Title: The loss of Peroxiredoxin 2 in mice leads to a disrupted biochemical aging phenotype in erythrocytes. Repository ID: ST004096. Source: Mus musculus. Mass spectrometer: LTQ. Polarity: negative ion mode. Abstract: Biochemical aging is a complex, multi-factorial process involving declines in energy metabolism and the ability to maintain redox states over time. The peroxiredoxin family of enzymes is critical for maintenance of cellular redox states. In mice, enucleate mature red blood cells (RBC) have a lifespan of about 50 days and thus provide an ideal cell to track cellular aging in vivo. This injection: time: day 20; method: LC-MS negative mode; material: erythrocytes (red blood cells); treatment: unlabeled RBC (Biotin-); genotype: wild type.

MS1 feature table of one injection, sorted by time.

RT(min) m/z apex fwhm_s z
3.92 405.3 1.3e3 4 -
3.93 122.4 1.2e4 5 -
3.93 432.6 2.1e3 4 -
3.93 400.4 2.1e3 5 -
3.93 370.6 1.9e3 13 -
3.93 376.6 1.7e3 9 -
3.93 329.7 1.6e3 6 -
3.93 367.5 1.6e3 6 -
3.93 412.8 1.6e3 12 -
3.93 484.9 1.5e3 3 -
3.93 472.6 1.4e3 5 -
3.93 401.9 1.4e3 2 -
3.93 579.6 1.4e3 2 -
3.94 613.9 1.7e3 4 -
3.94 502.0 1.6e3 6 -
3.94 431.2 1.4e3 6 -
3.94 353.5 1.3e3 8 -
3.94 144.3 5.2e3 9 -
3.94 333.5 2.9e3 5 -
3.94 406.3 1.6e3 2 -
3.94 540.3 1.4e3 5 -
3.94 628.4 1.4e3 3 -
3.94 513.0 1.4e3 5 -
3.95 202.3 4.6e3 3 -
3.95 345.1 2.8e3 3 -
3.95 272.3 2.2e3 10 -
3.95 466.4 1.9e3 2 -
3.95 478.1 1.6e3 5 -
3.95 644.6 1.5e3 4 -
3.95 620.6 1.4e3 3 -
3.95 446.0 1.3e3 4 -
3.95 404.3 1.3e3 6 -
3.96 242.3 1.4e4 2 -
3.96 266.4 2.4e3 5 -
3.96 363.1 1.5e3 2 -
3.96 550.6 1.4e3 4 -
3.96 538.2 1.4e3 3 -
3.96 403.1 1.4e3 9 -
3.96 585.3 1.4e3 5 -
3.96 519.4 1.3e3 3 -
3.97 298.3 8.1e3 2 -
3.97 303.3 3.3e3 4 -
3.97 327.1 2.4e3 4 -
3.97 174.2 2.2e3 10 -
3.97 417.2 1.8e3 8 -
3.97 378.7 1.8e3 6 -
3.97 387.6 1.6e3 2 -
3.97 479.9 1.3e3 3 -
3.97 341.3 2.0e3 3 -
3.97 451.1 1.8e3 2 -
3.97 456.1 1.6e3 2 -
3.97 314.7 1.5e3 3 -
3.98 354.6 1.7e3 2 -
3.98 308.8 1.7e3 5 -
3.98 456.9 1.5e3 2 -
3.98 541.5 1.5e3 7 -
3.98 482.7 1.4e3 8 -
3.98 458.8 1.4e3 14 -
3.99 328.4 3.5e3 4 -
3.99 486.1 1.8e3 3 -
3.99 566.9 1.8e3 3 1
3.99 363.5 1.5e3 4 -
3.99 453.2 1.5e3 2 -
3.99 414.7 1.5e3 3 -
3.99 448.4 1.4e3 5 -
3.99 478.5 1.4e3 4 -
3.99 703.7 1.4e3 2 -
4.00 280.6 3.6e3 5 -
4.00 659.2 1.4e3 2 -
4.00 387.1 1.4e3 7 -
4.00 259.2 3.9e3 3 -
4.00 454.4 1.5e3 3 -
4.00 624.7 1.4e3 5 -
4.01 260.3 1.6e3 3 -
4.01 462.9 1.5e3 4 -
4.01 344.2 1.4e3 9 -
4.02 252.2 3.4e3 4 -
4.02 362.5 2.0e3 4 -
4.02 462.0 1.5e3 6 -
4.02 542.8 1.4e3 6 -
4.02 313.2 8.5e3 2 -
4.02 417.9 3.2e3 4 -
4.02 392.6 2.8e3 3 -
4.02 436.9 1.7e3 8 -
4.02 460.3 1.7e3 5 -
4.02 516.7 1.6e3 8 -
4.02 416.7 1.6e3 4 -
4.02 803.2 1.4e3 2 -
4.02 710.4 1.3e3 3 -
4.02 652.7 1.3e3 3 -
4.03 314.1 5.5e3 2 -
4.03 818.3 4.3e3 2 -
4.03 285.3 4.0e3 7 -
4.03 418.6 3.9e3 7 -
4.03 332.4 3.0e3 3 -
4.03 654.5 2.7e3 4 -
4.03 562.8 2.7e3 1 1
4.03 373.4 2.6e3 7 -
4.03 505.9 2.6e3 5 -
4.03 721.5 2.1e3 2 -
4.03 535.2 1.9e3 3 -
4.03 636.3 1.8e3 2 -
4.03 585.7 1.8e3 3 -
4.03 336.8 1.8e3 3 -
4.03 423.5 1.8e3 5 -
4.03 361.0 1.8e3 2 -
4.03 614.0 1.8e3 3 -
4.03 338.3 1.6e3 2 -
4.03 378.3 1.5e3 4 -
4.04 219.9 1.3e4 2 1
4.04 253.2 1.2e4 3 -
4.04 587.9 8.3e3 2 1
4.04 507.9 2.9e3 2 -
4.04 437.9 2.9e3 2 -
4.04 587.3 2.7e3 2 -
4.04 386.7 2.5e3 2 -
4.04 538.5 2.4e3 3 -
4.04 428.9 2.4e3 3 -
4.04 435.6 2.4e3 2 -
4.04 531.9 2.2e3 3 -
4.04 498.0 2.2e3 2 -
4.04 557.5 2.2e3 2 1
4.04 339.2 2.2e3 3 -
4.04 234.0 2.2e3 2 -
4.04 388.1 2.2e3 3 -
4.04 766.4 2.2e3 3 -
4.04 708.3 2.1e3 2 -
4.04 633.0 1.7e3 5 1
4.04 691.6 1.5e3 2 -
4.04 346.0 1.5e3 2 -
4.04 816.5 1.5e3 5 -
4.04 521.0 1.5e3 2 -
4.04 263.1 1.4e3 4 -
4.04 565.7 1.4e3 3 -
4.04 788.9 1.3e3 3 -
4.04 405.6 1.3e3 5 -
4.04 203.2 1.3e4 2 -
4.04 219.1 1.2e4 2 -
4.04 316.0 9.9e3 2 -
4.04 218.1 6.9e3 3 -
4.04 476.2 4.4e3 2 -
4.04 154.3 3.6e3 2 -
4.04 270.3 3.4e3 4 -
4.04 233.1 2.8e3 2 -
4.04 331.2 2.0e3 6 -
4.04 408.0 1.8e3 2 -
4.04 275.0 1.8e3 4 -
4.04 258.2 1.7e3 9 -
4.04 495.5 1.7e3 4 -
4.04 683.5 1.7e3 2 -
4.04 288.0 1.7e3 3 -
4.04 389.5 1.6e3 5 -
4.04 238.1 1.5e3 6 -
4.04 351.4 1.5e3 3 -
4.04 292.3 1.4e3 3 -
4.04 274.0 1.4e3 2 -
4.04 443.8 1.4e3 5 -
4.05 399.2 4.0e3 2 -
4.05 217.1 3.2e3 3 -
4.05 434.2 3.0e3 5 -
4.05 485.3 2.5e3 2 -
4.05 599.9 2.4e3 3 -
4.05 280.3 2.3e3 3 -
4.05 384.5 2.2e3 7 1
4.05 446.5 2.2e3 5 -
4.05 325.3 2.2e3 4 -
4.05 473.1 1.9e3 3 -
4.05 412.0 1.8e3 2 -
4.05 506.9 1.6e3 3 -
4.05 592.2 1.6e3 3 -
4.05 260.8 1.3e3 3 -
4.06 440.5 6.9e3 6 -
4.06 223.1 2.8e3 3 -
4.06 406.8 2.5e3 3 -
4.06 723.1 2.2e3 3 -
4.06 518.4 2.0e3 3 -
4.06 513.7 1.7e3 2 -
4.06 355.0 1.7e3 5 -
4.06 642.6 1.6e3 4 -
4.06 543.6 1.6e3 2 -
4.06 626.7 1.6e3 3 -
4.06 644.8 1.5e3 3 -
4.06 390.6 1.4e3 6 -
4.07 400.7 3.3e3 7 -
4.07 327.2 2.1e3 4 -
4.07 471.2 1.8e3 7 -
4.07 561.5 1.4e3 4 -
4.07 303.3 2.8e3 2 -
4.07 342.7 2.2e3 2 -
4.07 477.2 1.9e3 3 -
4.07 302.4 1.9e3 2 -
4.07 639.3 1.5e3 4 -
4.08 329.7 3.0e3 4 -
4.08 343.9 2.3e3 3 -
4.08 371.0 2.1e3 2 -
4.08 268.2 1.9e3 7 -
4.08 501.6 1.4e3 7 -
4.08 606.7 1.3e3 6 -
4.09 587.9 7.8e3 2 1
4.09 313.2 3.9e3 3 -
4.09 314.5 2.4e3 3 -
4.09 532.9 2.3e3 4 1
4.09 399.7 1.5e3 3 -
4.09 359.4 1.4e3 4 -
4.09 686.4 3.5e3 4 1
4.09 604.1 2.7e3 3 1
4.09 532.4 2.3e3 7 -
4.09 306.2 2.1e3 2 -
4.09 512.6 1.8e3 8 -
4.09 791.2 1.7e3 3 -
4.09 422.8 1.7e3 7 -
4.09 408.9 1.5e3 5 -
4.10 301.8 2.1e3 7 -
4.10 266.4 1.8e3 4 -
4.10 412.5 1.6e3 12 -
4.10 688.5 1.4e3 5 -
4.10 443.5 1.4e3 2 -
4.11 325.0 2.2e3 3 -
4.11 236.3 2.1e3 6 -
4.11 535.2 1.4e3 4 -
4.11 538.7 1.4e3 11 -
4.12 365.3 2.9e3 8 -
4.12 258.7 2.1e3 3 -
4.12 291.1 1.9e3 3 -
4.12 602.8 1.7e3 5 -
4.12 441.9 1.6e3 3 -
4.12 493.8 1.4e3 4 -
4.12 522.3 1.4e3 3 -
4.12 494.9 1.3e3 4 -
4.13 122.3 1.0e4 3 -
4.13 250.3 4.4e3 4 -
4.13 272.4 2.6e3 2 -
4.13 398.8 2.2e3 5 -
4.13 342.4 2.0e3 4 -
4.13 396.4 1.6e3 5 -
4.13 415.1 1.5e3 4 -
4.13 430.5 1.4e3 8 -
4.13 550.3 1.4e3 10 -
4.13 442.9 1.9e3 4 -
4.14 434.7 1.9e3 7 -
4.14 362.3 1.8e3 3 -
4.14 469.0 1.7e3 3 -
4.14 294.1 1.7e3 3 -
4.15 315.9 2.7e3 1 -
4.15 373.7 2.3e3 4 -
4.15 433.1 1.8e3 2 -
4.15 367.3 1.6e3 8 -
4.15 589.4 1.4e3 3 -
4.15 516.8 1.4e3 4 -
4.15 335.4 1.4e3 4 -
4.15 405.2 1.4e3 2 -
4.15 490.0 1.3e3 2 -
4.15 345.9 1.3e3 14 -
4.15 258.2 1.3e3 10 -
4.16 326.7 2.7e3 4 -
4.16 235.1 2.0e3 3 -
4.16 300.3 1.9e3 3 -
4.16 378.7 1.8e3 8 -
4.16 431.6 1.8e3 2 -
4.16 546.8 1.6e3 4 -
4.16 526.2 1.4e3 9 -
4.16 347.1 1.3e3 7 -
4.16 313.2 4.8e3 5 -
4.16 252.1 2.4e3 6 -
4.16 455.9 2.3e3 9 -
4.16 343.1 2.2e3 4 -
4.16 249.2 2.0e3 4 -
4.16 372.0 1.6e3 8 -
4.16 510.9 1.5e3 6 -
4.16 391.7 1.5e3 2 -
4.16 600.2 1.4e3 4 -
4.16 368.8 1.3e3 5 -
4.17 434.5 2.6e3 3 -
4.17 325.4 2.1e3 5 -
4.17 344.1 2.0e3 11 -
4.17 629.5 1.9e3 5 -
4.17 359.0 1.8e3 3 -
4.17 528.6 1.3e3 3 -
4.18 341.2 1.6e3 13 -
4.18 674.3 1.5e3 2 -
4.18 348.0 1.4e3 8 -
4.18 673.2 1.3e3 5 -
4.19 162.2 9.4e3 4 -
4.19 502.1 2.9e3 2 1
4.19 315.3 2.3e3 6 -
4.19 234.2 1.8e3 11 -
4.19 476.4 1.7e3 7 -
4.19 374.9 1.6e3 5 -
4.19 699.3 1.3e3 9 -
4.19 222.2 2.2e3 5 -
4.19 247.0 2.1e3 11 -
4.19 460.2 1.8e3 4 -
4.19 238.0 1.7e3 3 -
4.19 568.5 1.7e3 3 -
4.19 477.5 1.6e3 6 -
4.19 608.2 1.6e3 4 -
4.19 397.7 1.6e3 5 -
4.19 354.9 1.4e3 8 -
4.19 336.9 1.4e3 3 -
4.19 355.8 1.4e3 4 -
4.19 531.4 1.3e3 10 -
4.19 479.9 1.3e3 3 -
4.20 372.7 3.5e3 18 -
4.20 417.3 3.1e3 7 -
4.20 513.0 2.3e3 4 -
4.20 524.4 2.2e3 16 -
4.20 367.6 2.1e3 11 -
4.20 363.5 1.7e3 3 -
4.20 419.8 1.5e3 4 -
4.20 412.9 1.4e3 4 -
4.21 334.0 2.8e3 3 -
4.21 237.1 2.6e3 4 -
4.21 715.1 2.1e3 2 -
4.21 400.1 1.5e3 4 -
4.21 648.2 1.5e3 3 -
4.21 379.1 1.4e3 4 -
4.21 539.9 1.4e3 10 -
4.22 418.7 2.8e3 5 -
4.22 723.3 1.9e3 3 -
4.22 428.9 1.8e3 5 -
4.22 556.8 1.6e3 3 -
4.22 518.5 1.5e3 7 -
4.22 407.8 1.4e3 3 -
4.22 421.4 1.4e3 6 -
4.22 502.4 3.9e3 2 -
4.22 272.9 2.2e3 9 -
4.22 456.5 2.1e3 9 -
4.22 457.9 1.5e3 5 -
4.22 441.9 1.5e3 7 -
4.22 624.2 1.4e3 8 -
4.22 371.5 1.4e3 10 -
4.22 622.0 1.4e3 5 -
4.22 655.1 1.3e3 3 -
4.23 396.6 2.4e3 15 -
4.23 377.6 2.0e3 5 -
4.23 326.3 2.0e3 9 -
4.23 454.6 1.8e3 7 -
4.23 448.7 1.6e3 5 -
4.24 370.7 2.3e3 7 -
4.24 342.7 1.9e3 11 -
4.24 382.5 1.4e3 4 -
4.24 686.9 1.3e3 2 -
4.25 440.7 3.1e3 5 -
4.25 475.6 2.0e3 3 -
4.25 417.7 2.0e3 7 -
4.25 500.9 1.8e3 6 -
4.25 528.2 1.7e3 8 -
4.25 399.6 1.5e3 4 -
4.25 514.0 1.4e3 3 -
4.25 259.0 2.1e3 8 -
4.25 340.3 1.7e3 5 -
4.25 308.4 1.5e3 9 -
4.25 394.0 1.4e3 5 -
4.25 629.6 1.4e3 5 -
4.26 462.5 2.0e3 7 -
4.26 471.0 1.7e3 4 -
4.26 481.8 1.6e3 3 -
4.26 461.5 1.5e3 9 -
4.26 450.4 1.4e3 8 -
4.26 352.4 1.3e3 5 -
4.26 580.1 1.3e3 6 -
4.27 328.6 4.1e3 8 -
4.27 401.7 2.9e3 2 1
4.27 363.1 2.9e3 5 -
4.27 416.7 2.5e3 5 -
4.27 404.0 2.3e3 1 -
4.27 314.3 2.0e3 11 -
4.27 406.1 1.7e3 3 -
4.27 437.6 1.7e3 5 -
4.27 439.0 1.6e3 7 -
4.27 559.8 1.6e3 2 -
4.27 677.2 1.6e3 5 -
4.27 597.2 1.5e3 2 1
4.27 436.7 1.5e3 5 -
4.28 398.8 2.5e3 4 -
4.28 258.5 2.1e3 8 -
4.28 546.5 2.0e3 3 -
4.28 365.2 2.0e3 4 -
4.28 602.4 1.8e3 5 -
4.28 325.4 1.6e3 5 -
4.28 431.7 1.4e3 4 -
4.28 410.1 1.4e3 2 -
4.28 406.7 1.3e3 7 -
4.28 484.6 2.5e3 7 -
4.28 396.0 2.2e3 4 -
4.28 419.7 1.9e3 5 -
4.28 480.5 1.9e3 3 -
4.28 685.2 1.8e3 3 -
4.28 378.9 1.7e3 6 -
4.28 507.8 1.4e3 3 -
4.28 447.1 1.3e3 3 -
4.29 242.3 4.7e3 7 -
4.29 286.3 2.0e3 9 -
4.29 266.2 1.8e3 5 -
4.29 489.8 1.6e3 2 -
4.29 708.5 1.6e3 8 -
4.29 488.9 1.6e3 1 -
4.29 337.3 1.4e3 5 -
4.30 316.7 4.8e3 10 -
4.30 326.7 2.6e3 5 -
